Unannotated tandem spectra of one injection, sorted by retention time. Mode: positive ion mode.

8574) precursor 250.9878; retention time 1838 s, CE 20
196.9665, 41
223.9756, 85
241.9873, 100
250.9879, 45

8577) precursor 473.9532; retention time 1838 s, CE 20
464.9571, 72
473.9528, 100

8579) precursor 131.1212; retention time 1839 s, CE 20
86.0970, 100

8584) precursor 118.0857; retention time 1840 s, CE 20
72.0816, 100

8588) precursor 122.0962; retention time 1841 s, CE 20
122.0970, 100

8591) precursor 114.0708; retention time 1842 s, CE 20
70.0652, 100

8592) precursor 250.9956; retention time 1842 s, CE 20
196.9660, 70
223.9771, 100
241.9872, 98

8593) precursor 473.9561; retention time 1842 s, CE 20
464.9591, 58
473.9581, 100

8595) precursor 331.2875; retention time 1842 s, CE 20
91.0551, 100
149.0230, 54

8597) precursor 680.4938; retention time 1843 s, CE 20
607.3917, 22
663.4568, 100
664.4604, 52
665.4627, 11

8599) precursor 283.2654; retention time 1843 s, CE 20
73.0287, 100

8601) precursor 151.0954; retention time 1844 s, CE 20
150.0913, 100

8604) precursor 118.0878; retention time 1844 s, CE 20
72.0810, 100

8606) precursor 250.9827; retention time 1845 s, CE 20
196.9651, 62
223.9763, 100
241.9877, 75

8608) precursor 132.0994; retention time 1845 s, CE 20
86.0971, 100

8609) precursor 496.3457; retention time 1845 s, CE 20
184.0724, 79
496.3412, 100

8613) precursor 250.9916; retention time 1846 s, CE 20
196.9668, 48
223.9758, 87
241.9870, 100

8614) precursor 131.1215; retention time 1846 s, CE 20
86.0970, 100

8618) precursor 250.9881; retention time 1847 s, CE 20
196.9651, 51
223.9776, 100
241.9871, 88
250.9884, 49

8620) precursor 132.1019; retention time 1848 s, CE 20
86.0968, 100

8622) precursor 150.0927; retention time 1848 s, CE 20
150.0916, 100

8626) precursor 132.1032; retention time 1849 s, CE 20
86.0969, 100

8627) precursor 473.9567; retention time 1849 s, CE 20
473.9639, 100

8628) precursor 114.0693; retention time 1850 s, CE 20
114.0672, 100

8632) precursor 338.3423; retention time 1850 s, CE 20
90.0563, 100

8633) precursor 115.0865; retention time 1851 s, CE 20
70.0662, 64
72.0813, 100

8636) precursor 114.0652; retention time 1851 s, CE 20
70.0659, 81
114.0663, 100

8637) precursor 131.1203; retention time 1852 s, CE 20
86.0976, 100

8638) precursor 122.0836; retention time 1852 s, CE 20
122.0981, 100

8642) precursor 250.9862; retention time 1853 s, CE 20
196.9661, 85
223.9774, 92
241.9872, 100
250.9885, 56

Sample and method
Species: Homo sapiens
Mass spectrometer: Bruker Impact II QqTOF
Preparation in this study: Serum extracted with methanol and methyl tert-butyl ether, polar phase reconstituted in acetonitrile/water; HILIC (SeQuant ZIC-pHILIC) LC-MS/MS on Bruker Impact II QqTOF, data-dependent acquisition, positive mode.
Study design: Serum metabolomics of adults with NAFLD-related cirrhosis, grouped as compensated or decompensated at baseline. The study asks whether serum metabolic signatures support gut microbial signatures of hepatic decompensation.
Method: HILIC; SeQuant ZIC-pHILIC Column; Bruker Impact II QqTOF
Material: serum
Clinical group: compensated NAFLD-related cirrhosis
Sample: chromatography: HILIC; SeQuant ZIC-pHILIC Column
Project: Cirrhosis-related metabolomics study
